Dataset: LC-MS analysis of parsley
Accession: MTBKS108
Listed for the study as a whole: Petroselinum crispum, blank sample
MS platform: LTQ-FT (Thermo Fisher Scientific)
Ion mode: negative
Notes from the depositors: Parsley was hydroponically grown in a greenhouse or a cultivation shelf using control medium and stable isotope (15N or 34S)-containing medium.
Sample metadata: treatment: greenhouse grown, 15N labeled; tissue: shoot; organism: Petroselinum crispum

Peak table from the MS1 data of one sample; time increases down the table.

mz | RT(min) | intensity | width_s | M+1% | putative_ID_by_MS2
500.920 | 9.66 | 1.8e5 | 41 | 44 |
386.940 | 9.66 | 1.8e5 | 42 | 29 |
272.959 | 9.79 | 4.5e5 | 43 | - |
516.897 | 9.79 | 3.8e5 | 47 | 32 |
518.895 | 9.92 | 1.3e5 | 47 | 22 |
402.917 | 9.95 | 3.6e5 | 47 | 18 |
532.875 | 9.95 | 3.3e5 | 41 | 23 |
288.937 | 9.99 | 2.5e5 | 48 | - |
418.895 | 9.99 | 2.1e5 | 36 | 5 |
548.853 | 10.06 | 1.4e5 | 26 | 11 |
632.728 | 10.80 | 3.9e5 | 15 | 6 |
716.688 | 10.80 | 3.7e5 | 15 | 16 |
548.766 | 10.80 | 3.5e5 | 15 | 6 |
800.650 | 10.80 | 3.3e5 | 15 | 22 |
464.805 | 10.80 | 2.8e5 | 20 | 5 |
380.844 | 10.80 | 2.6e5 | 20 | 5 |
884.611 | 10.80 | 2.5e5 | 15 | 25 |
296.883 | 10.80 | 1.6e5 | 20 | 5 |
968.573 | 10.80 | 1.6e5 | 12 | 33 |
638.684 | 10.88 | 1.5e5 | 9 | - |
722.645 | 10.88 | 1.2e5 | 9 | - |
806.607 | 10.88 | 1.1e5 | 7 | - |
560.679 | 10.95 | 1.1e5 | 16 | - |
644.641 | 11.07 | 1.0e5 | 16 | - |
638.684 | 11.11 | 1.6e5 | 11 | 6 |
722.645 | 11.11 | 1.5e5 | 11 | - |
554.723 | 11.11 | 1.4e5 | 13 | - |
806.607 | 11.11 | 1.3e5 | 11 | 18 |
470.762 | 11.11 | 1.0e5 | 21 | - |
567.042 | 11.18 | 1.5e5 | 11 | 13 |
632.728 | 11.25 | 4.1e5 | 27 | - |
716.688 | 11.25 | 3.8e5 | 27 | 12 |
800.650 | 11.25 | 2.9e5 | 27 | 21 |
884.611 | 11.25 | 2.2e5 | 27 | 22 |
634.726 | 11.25 | 1.8e5 | 29 | - |
968.573 | 11.25 | 1.6e5 | 27 | 25 |
600.738 | 11.37 | 1.4e5 | 9 | - |
722.654 | 11.37 | 1.4e5 | 12 | 15 |
806.617 | 11.37 | 1.2e5 | 12 | - |
684.699 | 11.37 | 1.1e5 | 9 | - |
548.767 | 11.45 | 3.8e5 | 29 | 8 |
464.805 | 11.45 | 3.1e5 | 29 | 6 |
380.844 | 11.45 | 3.0e5 | 31 | 5 |
296.883 | 11.48 | 2.2e5 | 29 | 6 |
622.699 | 11.52 | 1.4e5 | 11 | - |
706.660 | 11.52 | 1.3e5 | 9 | - |
538.738 | 11.52 | 1.2e5 | 11 | - |
790.621 | 11.52 | 1.2e5 | 11 | 11 |
708.657 | 11.52 | 1.0e5 | 9 | - |
489.172 | 11.86 | 3.4e5 | 14 | 15 |
295.119 | 11.86 | 1.9e5 | 14 | 11 |
399.216 | 11.90 | 2.1e5 | 11 | 12 |
327.119 | 12.04 | 1.1e5 | 12 | 12 |
327.106 | 12.11 | 1.9e5 | 12 | 11 |
227.077 | 12.31 | 1.3e5 | 8 | 8 |
181.071 | 12.35 | 1.3e5 | 12 | 5 |
343.125 | 12.41 | 1.9e5 | 8 | 16 |
491.175 | 12.41 | 1.6e5 | 12 | 17 |
227.078 | 12.41 | 1.4e5 | 8 | 7 |
389.130 | 12.41 | 1.4e5 | 12 | 13 |
549.168 | 12.45 | 2.4e5 | 16 | 19 |
651.212 | 12.48 | 3.0e5 | 10 | 22 |
245.065 | 12.48 | 1.5e5 | 8 | 5 |
581.194 | 12.48 | 1.3e5 | 21 | 20 |
407.117 | 12.51 | 8.2e5 | 17 | 10 |
751.249 | 12.51 | 1.1e5 | 12 | 27 |
911.287 | 12.54 | 4.3e5 | 14 | 30 |
567.154 | 12.58 | 5.2e6 | 17 | 17 |
1071.324 | 12.58 | 7.7e5 | 12 | 34 |
669.103 | 12.58 | 2.8e5 | 15 | 18 |
741.230 | 12.58 | 2.5e5 | 17 | 23 |
669.209 | 12.61 | 6.7e5 | 13 | 20 |
909.271 | 12.61 | 3.1e5 | 11 | 28 |
711.220 | 12.61 | 1.2e5 | 19 | 27 |
749.233 | 12.61 | 1.2e5 | 19 | 23 |
509.173 | 12.65 | 1.6e5 | 21 | 13 |
377.107 | 12.72 | 1.9e5 | 16 | 10 |
375.091 | 12.88 | 2.3e5 | 7 | 8 |
717.208 | 12.92 | 1.7e5 | 9 | 19 |
507.051 | 12.92 | 1.1e5 | 9 | 13 |
909.271 | 12.95 | 2.1e5 | 8 | 29 |
849.167 | 12.95 | 1.5e5 | 6 | 22 |
507.157 | 12.95 | 1.2e5 | 12 | 18 |
691.184 | 12.95 | 1.0e5 | 10 | 20 |
619.212 | 12.95 | 1.0e5 | 8 | 21 |
747.217 | 12.99 | 5.4e6 | 25 | 24 |
1089.334 | 12.99 | 7.3e5 | 14 | 39 |
477.147 | 12.99 | 2.2e5 | 16 | 15 |
1431.454 | 13.02 | 2.6e5 | 12 | 57 |
405.101 | 13.11 | 5.9e6 | 21 | 11 |
387.114 | 13.19 | 2.3e6 | 23 | 10 |
341.109 | 13.19 | 1.4e6 | 23 | 9 |
1025.342 | 13.19 | 4.8e5 | 21 | 34 |
729.230 | 13.23 | 6.3e6 | 21 | 25 |
683.225 | 13.23 | 1.4e6 | 21 | 24 |
1071.348 | 13.23 | 5.8e5 | 21 | 37 |
1367.462 | 13.23 | 1.9e5 | 19 | 54 |
549.168 | 13.34 | 6.9e5 | 15 | 18 |
891.283 | 13.34 | 4.1e5 | 13 | 30 |
875.287 | 13.41 | 1.5e6 | 11 | 28 |
191.056 | 13.41 | 4.9e5 | 6 | 9 |
567.155 | 13.41 | 1.2e5 | 12 | 19 |
1217.405 | 13.44 | 2.0e5 | 11 | 45 |
533.172 | 13.47 | 6.8e6 | 16 | 17 |
1037.340 | 13.47 | 5.6e5 | 11 | 37 |
695.224 | 13.50 | 1.6e6 | 13 | 23 |
191.056 | 13.50 | 1.2e6 | 6 | 4 |
1199.393 | 13.50 | 1.5e5 | 11 | 42 |
191.056 | 13.56 | 1.3e6 | 6 | 7 |
192.059 | 13.56 | 1.1e5 | 14 | 19 |
383.119 | 13.60 | 4.7e6 | 16 | 10 |
191.056 | 13.60 | 1.2e6 | 15 | 7 |
191.056 | 13.60 | 1.2e6 | 6 | 8 |
763.191 | 13.63 | 1.9e5 | 22 | 27 |
421.076 | 13.67 | 1.1e5 | 20 | 17 |
191.056 | 13.70 | 8.9e5 | 10 | - |
521.172 | 13.77 | 3.3e5 | 12 | 17 |
415.109 | 13.80 | 1.3e5 | 12 | 15 |
209.066 | 13.84 | 2.1e5 | 7 | 18 |
401.130 | 13.87 | 2.2e5 | 10 | - |
683.225 | 13.87 | 1.2e5 | 12 | 26 |
551.182 | 13.90 | 1.1e6 | 10 | 17 |
1055.351 | 13.90 | 1.4e5 | 8 | 37 |
713.233 | 13.93 | 2.4e6 | 8 | 21 |
209.067 | 13.93 | 1.2e6 | 8 | 3 |
419.141 | 13.93 | 6.5e5 | 6 | 11 |
507.193 | 13.93 | 3.2e5 | 9 | 19 |
401.094 | 13.93 | 2.0e5 | 8 | - |
1217.404 | 13.93 | 2.0e5 | 6 | 52 |
679.194 | 13.96 | 3.9e5 | 6 | 27 |
603.178 | 13.96 | 1.3e5 | 9 | 23 |
1109.360 | 13.96 | 1.1e5 | 8 | 46 |
619.172 | 14.00 | 4.0e5 | 11 | 22 |
605.193 | 14.00 | 3.9e5 | 9 | 21 |
781.223 | 14.00 | 2.8e5 | 9 | 27 |
175.025 | 14.00 | 1.7e5 | 11 | 5 |
643.172 | 14.00 | 1.4e5 | 11 | 25 |
175.025 | 14.00 | 1.1e5 | 9 | 8 |
337.078 | 14.02 | 4.7e5 | 9 | 10 |
441.089 | 14.02 | 2.1e5 | 9 | 17 |
351.057 | 14.02 | 1.8e5 | 9 | 13 |
795.203 | 14.02 | 1.7e5 | 9 | 31 |
819.204 | 14.02 | 1.5e5 | 9 | 35 |
309.068 | 14.05 | 2.1e5 | 9 | 8 |
485.100 | 14.05 | 1.3e5 | 9 | 18 |
203.020 | 14.50 | 1.5e5 | 26 | 7 |
545.135 | 14.58 | 5.3e5 | 29 | 16 |
407.047 | 14.58 | 1.2e5 | 19 | 13 |
475.130 | 15.03 | 1.6e5 | 37 | - |
533.136 | 15.44 | 1.8e5 | 56 | 17 |
421.003 | 15.65 | 1.0e5 | 48 | - |
605.193 | 20.61 | 2.8e5 | 9 | 20 |
337.078 | 20.61 | 2.6e5 | 6 | 8 |
309.068 | 20.65 | 3.3e5 | 9 | 7 |
619.172 | 20.65 | 2.3e5 | 9 | 18 |
685.182 | 25.52 | 1.1e5 | 26 | 22 |
647.203 | 25.75 | 1.9e5 | 11 | 21 |
541.097 | 25.79 | 1.8e5 | 58 | 16 |
661.182 | 26.03 | 3.2e5 | 11 | 23 |
409.172 | 26.89 | 1.2e5 | 21 | - |
541.097 | 27.07 | 4.3e5 | 13 | 14 |
421.135 | 27.15 | 1.1e5 | 15 | 15 |
295.104 | 27.36 | 1.4e5 | 16 | 9 |
409.171 | 27.88 | 3.2e5 | 53 | 15 | C17H29O11-
807.295 | 27.88 | 1.1e5 | 20 | 30 |
443.122 | 28.12 | 1.1e6 | 15 | 12 |
887.251 | 28.12 | 1.1e5 | 10 | 35 |
407.156 | 28.46 | 1.4e5 | 13 | 13 |
409.171 | 28.59 | 3.5e5 | 18 | 14 |
447.151 | 28.67 | 3.2e5 | 13 | 16 |
539.198 | 28.84 | 1.4e5 | 13 | 22 |
423.060 | 29.49 | 1.1e5 | 15 | 13 |
407.156 | 29.70 | 1.2e5 | 15 | 15 |
299.077 | 29.86 | 1.2e5 | 17 | 11 |
361.114 | 29.86 | 1.2e5 | 12 | 12 |
351.130 | 30.24 | 1.1e5 | 25 | 13 |
513.183 | 30.44 | 2.1e5 | 27 | 17 |
409.171 | 30.52 | 1.4e6 | 16 | 15 |
773.344 | 30.52 | 5.0e5 | 14 | 33 |
363.166 | 30.52 | 2.2e5 | 16 | 14 |
795.292 | 30.56 | 3.4e5 | 14 | 29 |
509.188 | 30.72 | 1.3e5 | 14 | 20 |
541.214 | 30.76 | 1.8e5 | 16 | 18 |
431.119 | 30.83 | 1.1e6 | 30 | 15 |
477.125 | 30.83 | 3.3e5 | 28 | 16 |
863.245 | 30.83 | 3.2e5 | 12 | 33 |
651.227 | 30.83 | 3.1e5 | 14 | 27 |
727.193 | 30.99 | 2.5e5 | 25 | 24 |
375.166 | 31.07 | 2.8e5 | 12 | 13 |
395.193 | 31.26 | 1.2e5 | 16 | 16 |
409.172 | 31.30 | 2.6e5 | 40 | - |
433.099 | 31.30 | 2.4e5 | 19 | 14 |
839.318 | 31.30 | 1.3e5 | 14 | 32 |
475.145 | 31.53 | 7.5e5 | 32 | 18 |
329.088 | 31.68 | 1.1e5 | 28 | 11 |
411.151 | 31.81 | 6.4e5 | 26 | 14 |
301.057 | 32.08 | 1.4e5 | 22 | 11 |
461.130 | 32.12 | 1.5e5 | 29 | 15 |
447.114 | 32.16 | 7.8e5 | 25 | 15 |
489.219 | 32.42 | 2.1e5 | 17 | 17 |
393.177 | 32.49 | 1.5e5 | 19 | 13 |
523.203 | 32.53 | 1.3e5 | 22 | 21 |
365.145 | 32.70 | 2.3e5 | 17 | 12 |
411.151 | 32.70 | 1.8e5 | 17 | 16 |
359.099 | 32.86 | 2.4e5 | 10 | 7 |
415.182 | 32.91 | 1.2e5 | 17 | 14 |
391.161 | 32.95 | 8.8e5 | 17 | 15 |
705.261 | 32.95 | 6.5e5 | 18 | 30 |
359.098 | 33.11 | 4.9e5 | 17 | 11 |
719.203 | 33.11 | 2.8e5 | 14 | 26 |
707.277 | 33.11 | 1.1e5 | 14 | 28 |
501.125 | 33.23 | 2.0e5 | 26 | 18 |
423.151 | 33.47 | 1.2e6 | 22 | 16 |
847.308 | 33.47 | 1.8e5 | 17 | 34 |
525.219 | 33.55 | 2.3e5 | 19 | 21 |
479.177 | 33.55 | 1.0e5 | 24 | 17 |
393.177 | 33.78 | 1.7e5 | 19 | 15 |
533.245 | 33.90 | 1.8e5 | 14 | 20 |
431.156 | 34.02 | 2.1e6 | 19 | 16 |
477.161 | 34.02 | 3.3e5 | 22 | 17 |
863.319 | 34.02 | 1.7e5 | 15 | 38 |
481.229 | 34.46 | 1.1e5 | 14 | 19 |
527.235 | 34.50 | 4.0e5 | 18 | 20 |
931.402 | 34.50 | 1.6e5 | 14 | 34 |
449.166 | 34.53 | 5.3e5 | 18 | 17 |
405.177 | 34.57 | 4.4e5 | 18 | 16 |
899.339 | 34.57 | 4.1e5 | 16 | 37 |
907.308 | 34.57 | 1.3e5 | 16 | 40 |
657.207 | 34.57 | 1.3e5 | 16 | 23 |
1061.336 | 34.61 | 1.5e5 | 13 | 45 |
611.161 | 34.68 | 1.3e6 | 18 | 26 |
895.308 | 34.68 | 2.6e5 | 14 | - |
457.136 | 34.68 | 2.2e5 | 18 | 17 |
459.209 | 34.72 | 1.8e5 | 16 | 18 |
503.141 | 34.72 | 1.1e5 | 20 | 19 |
903.277 | 34.76 | 3.0e5 | 14 | 32 |
1057.304 | 34.76 | 2.9e5 | 14 | 44 |
653.176 | 34.76 | 1.2e5 | 16 | 28 |
539.199 | 34.80 | 1.1e5 | 16 | 20 |
923.304 | 34.84 | 1.5e5 | 12 | 36 |
965.278 | 34.88 | 1.6e5 | 20 | 40 |
813.303 | 34.91 | 8.0e5 | 24 | 33 |
445.135 | 34.95 | 4.5e6 | 22 | 17 |
891.276 | 34.95 | 3.4e6 | 15 | 41 |
881.329 | 34.95 | 5.6e5 | 13 | 36 |
965.388 | 34.95 | 1.0e5 | 13 | 45 |
731.204 | 34.99 | 4.3e5 | 13 | 29 |
793.313 | 35.05 | 7.0e5 | 12 | 32 |
393.177 | 35.12 | 6.9e5 | 13 | 14 |
367.161 | 35.12 | 3.9e5 | 17 | 11 |
413.167 | 35.12 | 3.1e5 | 15 | 13 |
741.355 | 35.12 | 1.2e5 | 8 | 31 |
797.345 | 35.12 | 1.2e5 | 11 | 35 |
633.241 | 35.12 | 1.2e5 | 17 | 24 |
653.230 | 35.12 | 1.1e5 | 22 | 30 |
449.167 | 35.20 | 1.5e5 | 17 | 17 |
481.193 | 35.20 | 1.1e5 | 29 | 21 |
405.177 | 35.20 | 1.1e5 | 17 | 14 |
539.235 | 35.23 | 1.5e5 | 12 | 22 |
285.062 | 35.27 | 1.6e5 | 33 | - |
299.077 | 35.54 | 4.6e5 | 24 | 11 |
599.162 | 35.54 | 3.6e5 | 20 | 25 |
433.208 | 35.57 | 3.1e5 | 15 | 17 |
687.287 | 35.57 | 2.1e5 | 15 | 29 |
773.291 | 35.57 | 1.3e5 | 13 | 30 |
417.104 | 35.68 | 6.0e6 | 28 | 16 |
835.213 | 35.68 | 2.0e6 | 24 | 32 |
741.245 | 35.68 | 5.3e5 | 16 | 31 |
717.188 | 35.68 | 4.8e5 | 18 | 29 |
323.135 | 35.68 | 4.7e5 | 18 | 11 |
623.220 | 35.68 | 3.2e5 | 17 | 26 |
647.277 | 35.68 | 1.2e5 | 14 | 27 |
935.267 | 35.87 | 1.2e5 | 18 | 39 |
843.277 | 35.94 | 1.3e5 | 12 | 35 |
609.146 | 36.00 | 1.8e5 | 14 | 22 | C27H29O16-
595.167 | 36.07 | 4.9e5 | 15 | 25 |
457.135 | 36.18 | 2.0e5 | 17 | 18 |
425.166 | 36.32 | 1.1e6 | 18 | 14 |
805.335 | 36.32 | 1.6e5 | 13 | 32 |
379.161 | 36.36 | 1.2e6 | 16 | 12 |
673.292 | 36.36 | 7.0e5 | 13 | 26 |
503.235 | 36.36 | 3.1e5 | 16 | 17 |
293.124 | 36.36 | 3.0e5 | 18 | 11 |
863.376 | 36.40 | 2.1e5 | 14 | 34 |
523.204 | 36.40 | 1.7e5 | 24 | 19 |
521.188 | 36.58 | 2.4e5 | 14 | 18 |
609.146 | 36.68 | 1.2e6 | 12 | 26 |
505.193 | 36.68 | 2.4e5 | 14 | 21 |
459.188 | 36.68 | 1.3e5 | 14 | 20 |
935.247 | 36.71 | 6.0e5 | 13 | 47 |
785.287 | 36.75 | 1.1e6 | 13 | 35 |
457.136 | 36.75 | 3.1e5 | 19 | 17 |
507.209 | 36.75 | 2.0e5 | 17 | 21 |
965.258 | 36.75 | 1.3e5 | 11 | 40 |
833.309 | 36.79 | 3.1e5 | 16 | 37 |
783.236 | 36.79 | 2.2e5 | 15 | 33 |
705.262 | 36.83 | 3.4e5 | 20 | 29 |
843.334 | 36.83 | 2.0e5 | 14 | 32 |
751.268 | 36.87 | 1.7e5 | 16 | 35 |
651.193 | 36.90 | 1.1e7 | 20 | 32 | C30H35O16-
977.292 | 36.90 | 3.9e6 | 18 | 48 |
325.093 | 36.90 | 2.7e6 | 22 | - |
769.257 | 36.90 | 3.9e5 | 13 | 31 |
1303.397 | 36.90 | 1.1e5 | 15 | 90 |
809.309 | 36.94 | 7.1e5 | 15 | 35 |
371.099 | 36.94 | 2.0e5 | 25 | 12 |
483.209 | 36.98 | 5.3e5 | 17 | 17 |
619.225 | 37.04 | 1.1e5 | 12 | 28 |
813.272 | 37.07 | 2.9e5 | 10 | 34 |
965.256 | 37.11 | 8.6e5 | 12 | 44 |
787.304 | 37.11 | 1.3e5 | 20 | 39 |
487.172 | 37.14 | 2.5e5 | 12 | 20 |
639.156 | 37.18 | 2.0e6 | 12 | 25 |
685.161 | 37.18 | 9.8e5 | 12 | 27 |
1279.322 | 37.18 | 2.7e5 | 11 | 55 |
373.151 | 37.31 | 2.9e5 | 14 | 14 |
785.193 | 37.44 | 3.3e5 | 13 | 36 |
593.151 | 37.48 | 6.2e6 | 15 | 28 |
1187.311 | 37.48 | 2.5e5 | 11 | 56 | C54H59O30-
1055.362 | 37.48 | 1.4e5 | 16 | 47 |
1125.331 | 37.48 | 1.2e5 | 13 | 51 |
531.172 | 37.52 | 3.4e5 | 19 | 21 |
1025.314 | 37.52 | 2.1e5 | 14 | 51 |
963.336 | 37.52 | 1.2e5 | 14 | 39 |
603.193 | 37.56 | 1.3e5 | 16 | 26 |
431.156 | 37.60 | 2.2e5 | 20 | 15 |
893.366 | 37.63 | 2.6e5 | 20 | 40 |
685.162 | 37.67 | 2.2e5 | 13 | 29 |
507.208 | 37.77 | 1.0e6 | 27 | 22 |
547.261 | 37.77 | 2.7e5 | 12 | 19 |
461.203 | 37.80 | 6.1e5 | 30 | 19 |
909.361 | 37.94 | 1.6e5 | 19 | 42 |
565.250 | 38.01 | 1.5e6 | 19 | 27 |
519.245 | 38.01 | 5.4e5 | 19 | 21 |
967.402 | 38.01 | 3.3e5 | 15 | 41 |
401.145 | 38.05 | 5.1e6 | 17 | 15 |
447.151 | 38.05 | 3.8e6 | 17 | 17 |
849.301 | 38.05 | 1.6e6 | 13 | 34 |
269.104 | 38.05 | 1.1e5 | 17 | 13 |
757.255 | 38.08 | 2.8e5 | 17 | 35 |
817.314 | 38.15 | 1.7e5 | 14 | 38 |
737.288 | 38.15 | 1.2e5 | 13 | 26 |
1097.299 | 38.18 | 7.3e5 | 11 | 48 |
829.220 | 38.24 | 2.0e5 | 11 | 33 |
695.146 | 38.27 | 3.0e6 | 13 | 30 |
651.157 | 38.27 | 4.3e5 | 13 | 29 |
1159.374 | 38.27 | 1.9e5 | 12 | 50 |
325.093 | 38.27 | 1.1e5 | 7 | - |
509.224 | 38.30 | 6.6e5 | 16 | 21 |
463.219 | 38.30 | 3.4e5 | 16 | 16 |
583.204 | 38.30 | 3.4e5 | 14 | 25 |
1213.384 | 38.30 | 1.2e5 | 10 | 59 |
727.246 | 38.32 | 1.2e5 | 27 | 36 |
1135.374 | 38.32 | 1.2e5 | 11 | 51 |
771.199 | 38.32 | 1.1e5 | 11 | 29 |
563.235 | 38.36 | 9.9e5 | 13 | 25 |
517.229 | 38.36 | 5.4e5 | 13 | 22 |
1021.247 | 38.36 | 1.2e5 | 15 | 42 |
485.224 | 38.39 | 5.7e5 | 12 | 17 |
439.219 | 38.39 | 4.0e5 | 12 | 16 |
843.329 | 38.42 | 5.8e5 | 14 | 37 |
765.318 | 38.42 | 5.7e5 | 12 | 35 |
789.319 | 38.42 | 3.3e5 | 18 | 34 |
459.151 | 38.46 | 2.2e5 | 18 | 17 |
785.251 | 38.49 | 1.4e5 | 14 | 30 |
361.097 | 38.53 | 1.7e5 | 18 | 13 |
325.093 | 38.56 | 1.3e6 | 23 | 12 |
651.193 | 38.56 | 9.7e5 | 21 | 32 |
787.303 | 38.56 | 1.1e5 | 21 | 33 |
687.197 | 38.56 | 1.1e5 | 15 | 30 |
1051.257 | 38.66 | 1.2e6 | 14 | 46 |
1451.323 | 38.70 | 3.3e5 | 12 | 68 |
863.298 | 38.70 | 2.6e5 | 16 | 44 |
759.272 | 38.70 | 2.4e5 | 14 | 34 |
769.199 | 38.70 | 1.5e5 | 12 | 39 |
725.156 | 38.73 | 5.9e6 | 14 | 34 |
681.168 | 38.73 | 5.7e5 | 14 | 26 |
519.115 | 38.73 | 3.3e5 | 14 | 21 |
1159.338 | 38.73 | 1.3e5 | 12 | 54 |
1088.241 | 38.73 | 1.1e5 | 10 | 67 |
583.204 | 38.77 | 6.2e5 | 16 | 25 |
765.319 | 38.80 | 2.1e5 | 13 | 32 |
433.208 | 38.87 | 5.7e5 | 14 | 16 |
485.224 | 38.87 | 4.9e5 | 14 | 15 |
511.240 | 38.87 | 3.4e5 | 12 | 19 |
695.147 | 38.87 | 3.2e5 | 10 | 25 |
439.219 | 38.87 | 3.1e5 | 14 | 18 |
363.166 | 38.87 | 1.2e5 | 8 | - |
651.157 | 38.87 | 1.1e5 | 12 | 29 |
465.235 | 38.87 | 1.0e5 | 12 | 22 |
431.193 | 38.94 | 1.3e5 | 22 | 16 |
591.287 | 38.97 | 1.3e5 | 12 | 23 |
799.207 | 39.03 | 1.2e6 | 12 | 36 |
509.224 | 39.07 | 3.7e5 | 12 | 20 |
565.251 | 39.07 | 1.1e5 | 22 | 26 |
463.219 | 39.07 | 1.1e5 | 12 | 18 |
547.167 | 39.17 | 2.0e5 | 18 | 19 |
327.109 | 39.24 | 3.6e5 | 17 | 13 |
681.167 | 39.24 | 1.8e5 | 14 | 28 |
377.182 | 39.27 | 3.7e5 | 14 | 13 |
